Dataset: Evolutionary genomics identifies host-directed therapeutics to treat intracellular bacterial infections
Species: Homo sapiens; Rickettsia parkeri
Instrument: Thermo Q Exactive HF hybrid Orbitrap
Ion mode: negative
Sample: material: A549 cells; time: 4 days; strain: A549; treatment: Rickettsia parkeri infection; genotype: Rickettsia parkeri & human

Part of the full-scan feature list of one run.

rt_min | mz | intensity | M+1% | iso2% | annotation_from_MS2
5.73 | 162.8391 | 2.5e6 | - | - |
5.77 | 91.0037 | 1.3e7 | - | - |
5.77 | 162.8391 | 2.9e6 | - | - |
5.84 | 91.0037 | 1.2e7 | - | - |
5.87 | 162.8391 | 3.5e6 | - | - |
5.87 | 61.9882 | 1.4e6 | - | - |
5.88 | 91.0037 | 1.2e7 | - | - |
5.99 | 162.8391 | 5.5e6 | - | - |
5.99 | 190.9284 | 2.3e6 | - | - |
5.99 | 91.0037 | 1.2e7 | - | - |
6.03 | 162.8391 | 5.7e6 | - | - |
6.03 | 187.8610 | 1.6e6 | - | - |
6.03 | 91.0037 | 1.1e7 | - | - |
6.05 | 243.1714 | 3.1e6 | 13 | 1 |
6.10 | 162.8391 | 5.7e6 | - | - |
6.13 | 160.8421 | 6.5e6 | - | - |
6.13 | 164.8360 | 1.8e6 | 3 | 11 |
6.15 | 91.0037 | 1.1e7 | - | - |
6.18 | 91.0037 | 1.2e7 | - | - |
6.29 | 267.0735 | 8.9e6 | 10 | 1 |
6.31 | 91.0037 | 1.1e7 | - | - |
6.32 | 91.0037 | 1.2e7 | - | - |
6.34 | 162.8391 | 4.7e6 | - | - |
6.36 | 91.0037 | 1.2e7 | - | - |
6.36 | 165.0192 | 4.3e6 | 8 | 1 |
6.41 | 522.2839 | 3.0e6 | 25 | - | LPS 18:1, C24H46NO9P [M-H]-
6.43 | 91.0037 | 1.3e7 | - | - |
6.45 | 524.2995 | 5.9e6 | 27 | 5 | LPS 18:0, C24H48NO9P [M-H]-
6.45 | 621.3049 | 5.7e6 | 32 | - | LPI 20:3, C29H51O12P [M-H]-
6.45 | 231.0444 | 4.8e6 | 9 | 5 | C8H11N2O4S-
6.45 | 201.0880 | 2.5e6 | 9 | - | C8H13N2O4-
6.46 | 231.9316 | 2.3e6 | - | - |
6.46 | 185.0566 | 1.4e6 | 6 | - | C7H9N2O4-
6.46 | 494.2526 | 1.6e6 | 24 | - |
6.47 | 619.2893 | 2.0e6 | 31 | - | LPI 20:4, C29H49O12P [M-H]-
6.49 | 597.3050 | 1.4e6 | - | - | LPI 18:1, C27H51O12P [M-H]-
6.50 | 162.8390 | 6.2e6 | - | - |
6.53 | 229.1557 | 3.0e6 | 11 | - | C11H21N2O3-
6.53 | 599.3206 | 1.2e7 | 31 | 6 | LPI 18:0, C27H53O12P [M-H]-
6.56 | 597.3050 | 3.8e6 | 29 | - | LPI 18:1, C27H51O12P [M-H]-
6.57 | 187.8609 | 1.4e6 | 2 | 60 |
6.59 | 162.8390 | 2.7e7 | - | - |
6.60 | 91.0036 | 1.3e7 | - | - |
6.60 | 205.8396 | 3.1e6 | - | - |
6.60 | 207.8366 | 2.7e6 | - | - |
6.60 | 571.2891 | 2.1e6 | 29 | 6 |
6.60 | 197.8079 | 2.1e7 | - | - |
6.60 | 195.8109 | 1.8e7 | - | - |
6.60 | 255.8222 | 1.0e7 | - | - |
6.60 | 257.8192 | 1.0e7 | - | - |
6.60 | 199.8049 | 9.2e6 | 2 | 19 |
6.60 | 259.8161 | 3.0e6 | - | - |
6.60 | 92.9279 | 1.9e6 | - | - |
6.60 | 89.0244 | 1.7e6 | - | - |
6.61 | 160.8421 | 3.8e7 | - | - |
6.61 | 164.8360 | 9.9e6 | - | - |
6.61 | 158.8466 | 2.2e6 | - | - |
6.61 | 94.9250 | 1.5e6 | - | - |
6.62 | 96.9696 | 3.6e6 | - | - |
6.66 | 80.9749 | 3.8e6 | - | - |
6.68 | 132.8678 | 2.8e6 | - | - |
6.69 | 134.8652 | 2.6e6 | - | - |
6.70 | 80.9749 | 6.2e6 | - | - |
6.71 | 89.0244 | 1.5e6 | - | - |
6.77 | 80.9748 | 1.1e7 | - | - |
6.77 | 82.9719 | 5.0e6 | - | - |
6.78 | 153.8685 | 5.5e6 | - | - |
6.78 | 155.8656 | 3.5e6 | - | - |
6.78 | 115.9206 | 2.1e6 | - | - |
6.79 | 132.9233 | 1.7e6 | - | - |
6.79 | 170.8331 | 1.7e6 | 7 | 56 |
6.80 | 80.9749 | 1.3e7 | - | - |
6.80 | 70.9460 | 1.4e6 | - | - |
6.82 | 108.9019 | 2.1e7 | - | - |
6.82 | 112.9856 | 3.4e6 | - | - |
6.84 | 108.9019 | 4.8e7 | - | - |
6.84 | 80.9749 | 1.4e7 | - | - |
6.84 | 82.9719 | 6.1e6 | 1 | - |
6.85 | 112.9855 | 4.8e6 | - | - |
6.86 | 80.9749 | 1.4e7 | - | - |
6.88 | 108.9019 | 8.8e7 | - | - |
6.88 | 110.8990 | 6.9e7 | - | - |
6.88 | 112.8962 | 1.5e7 | - | - |
6.88 | 118.9306 | 5.1e6 | 1 | 32 |
6.88 | 256.7670 | 1.5e6 | - | - |
6.88 | 260.7614 | 1.4e6 | - | - |
6.89 | 184.8315 | 6.8e6 | - | - |
6.89 | 182.8343 | 6.1e6 | - | - |
6.89 | 186.8287 | 2.7e6 | - | - |
6.89 | 258.7641 | 2.5e6 | - | - |
6.91 | 108.8814 | 1.7e6 | - | - |
6.94 | 80.9749 | 1.4e7 | 1 | 48 |
6.96 | 80.9748 | 1.5e7 | 1 | 44 |
6.96 | 160.8420 | 1.5e7 | - | - |
6.96 | 164.8359 | 4.4e6 | - | - |
6.97 | 134.8946 | 1.4e7 | - | - |
6.97 | 112.9855 | 8.0e6 | 2 | - |
6.97 | 136.8915 | 4.5e6 | - | - |
6.97 | 135.8946 | 1.5e6 | 7 | 37 |
6.98 | 153.8685 | 2.1e7 | - | - |
6.98 | 155.8656 | 1.5e7 | - | - |
6.98 | 118.9306 | 3.0e6 | - | - |
6.98 | 154.8686 | 2.3e6 | 6 | 62 |
6.98 | 157.8625 | 2.2e6 | - | - |
6.98 | 61.9882 | 1.8e6 | - | - |
6.98 | 96.9696 | 1.5e6 | - | - |
6.98 | 197.8079 | 6.1e7 | - | - |
6.98 | 195.8110 | 4.8e7 | - | - |
6.98 | 199.8049 | 3.0e7 | 2 | 21 |
6.98 | 172.8423 | 3.9e6 | - | - |
6.98 | 174.8394 | 3.8e6 | - | - |
6.98 | 193.8155 | 3.1e6 | - | - |
6.99 | 128.9595 | 5.8e6 | 2 | 8 |
7.00 | 115.9206 | 3.0e6 | - | - |
7.01 | 89.0244 | 2.6e6 | 4 | 8 |
7.03 | 100.9335 | 2.0e6 | - | - |
7.03 | 116.9284 | 3.6e6 | - | - |
7.04 | 257.8192 | 1.5e7 | - | - |
7.04 | 255.8222 | 1.5e7 | - | - |
7.04 | 89.0244 | 2.2e6 | - | - |
7.04 | 163.8973 | 1.8e6 | - | - |
7.05 | 259.8160 | 4.8e6 | - | - |
7.05 | 115.9206 | 2.9e6 | - | - |
7.05 | 144.9233 | 2.1e6 | - | - |
7.07 | 91.0036 | 1.2e7 | - | - |
7.08 | 205.8396 | 7.1e6 | - | - |
7.08 | 207.8366 | 6.7e6 | - | - |
7.08 | 209.8336 | 2.2e6 | - | - |
7.11 | 91.0036 | 1.2e7 | - | - |
7.19 | 256.0594 | 3.9e6 | 9 | 34 |
7.19 | 89.0244 | 1.9e6 | - | - |
7.25 | 91.0037 | 1.2e7 | - | - |
7.30 | 258.0749 | 1.8e7 | 9 | 32 |
7.30 | 222.0982 | 4.5e6 | 8 | 1 | C8H16NO6-
7.30 | 268.1037 | 2.6e6 | 10 | - | C9H18NO8-
7.35 | 91.0037 | 1.3e7 | 2 | - |
7.37 | 160.8420 | 1.6e7 | - | - |
7.37 | 164.8360 | 4.6e6 | 3 | 10 |
7.37 | 162.8390 | 1.5e7 | - | - |
7.39 | 132.8678 | 2.0e6 | - | - |
7.39 | 89.0244 | 2.0e6 | - | - |
7.39 | 134.8651 | 1.7e6 | - | - |
7.39 | 231.9316 | 2.2e6 | - | - |
7.41 | 215.0328 | 1.2e7 | 6 | 32 |
7.41 | 256.0594 | 2.7e6 | - | - |
7.42 | 179.0560 | 2.2e6 | 6 | - |
7.44 | 113.9888 | 1.6e6 | - | - |
7.46 | 113.0063 | 1.9e6 | - | - |
7.46 | 112.9631 | 6.2e6 | - | - |
7.46 | 102.9568 | 4.3e6 | - | - |
7.46 | 112.9817 | 1.9e6 | - | - |
7.46 | 112.9806 | 1.9e6 | - | - |
7.47 | 112.9618 | 1.4e6 | - | - |
7.48 | 113.0075 | 4.7e6 | - | - |
7.48 | 104.9537 | 1.4e6 | - | - |
7.48 | 102.9568 | 3.8e6 | - | - |
7.49 | 112.9808 | 2.2e6 | - | - |
7.49 | 112.9892 | 1.8e6 | - | - |
7.53 | 112.9855 | 3.4e8 | 2 | - |
7.53 | 180.9729 | 4.2e7 | 4 | - |
7.54 | 248.9604 | 6.9e7 | 4 | 1 |
7.54 | 316.9477 | 5.0e7 | 6 | 2 |
7.54 | 384.9353 | 2.9e7 | 7 | 2 |
7.54 | 452.9228 | 1.8e7 | 8 | 3 |
7.54 | 656.8855 | 4.7e6 | 12 | 5 |
7.54 | 724.8731 | 3.2e6 | 16 | 5 |
7.54 | 860.8479 | 1.3e6 | - | - |
7.55 | 520.9101 | 1.1e7 | 11 | 4 |
7.55 | 588.8979 | 7.7e6 | 11 | 5 |
7.55 | 792.8608 | 1.9e6 | 13 | - |
7.55 | 690.8794 | 1.3e6 | 17 | - |
7.57 | 112.9816 | 2.9e6 | - | - |
7.58 | 112.9644 | 4.0e6 | - | - |
7.58 | 114.9897 | 2.8e6 | - | - |
7.63 | 112.9628 | 4.3e6 | - | - |
7.67 | 112.9855 | 2.8e8 | 2 | - |
7.72 | 112.9855 | 3.0e8 | 2 | - |
7.75 | 112.9815 | 2.7e6 | - | - |
7.76 | 112.9634 | 5.5e6 | - | - |
7.79 | 112.9855 | 3.2e8 | 2 | - |
7.81 | 113.0054 | 1.5e6 | - | - |
7.83 | 112.9902 | 2.3e6 | 11 | - |
7.84 | 113.0080 | 5.7e6 | - | - |
7.84 | 112.9646 | 4.6e6 | - | - |
7.89 | 181.0716 | 5.3e6 | - | - |
7.91 | 112.9855 | 2.2e8 | 2 | - |
7.93 | 91.0037 | 1.2e7 | - | - |
7.99 | 134.8652 | 2.7e6 | - | - |
7.99 | 91.0037 | 1.1e7 | - | - |
8.01 | 132.8678 | 2.8e6 | - | - |
8.02 | 135.0298 | 2.6e6 | - | - | C4H7O5-
8.03 | 237.0915 | 1.9e6 | 8 | 4 |
8.04 | 134.8653 | 2.9e6 | - | - |
8.04 | 132.8678 | 2.7e6 | - | - |
8.08 | 217.1193 | 4.4e6 | 8 | 1 |
8.08 | 108.0124 | 1.8e6 | 2 | 5 |
8.08 | 187.1087 | 1.7e6 | 9 | - |
8.09 | 135.0298 | 2.1e7 | 4 | 1 |
8.10 | 133.0142 | 1.3e7 | 4 | 1 | C4H5O5-
8.10 | 88.0404 | 2.2e6 | 3 | - |
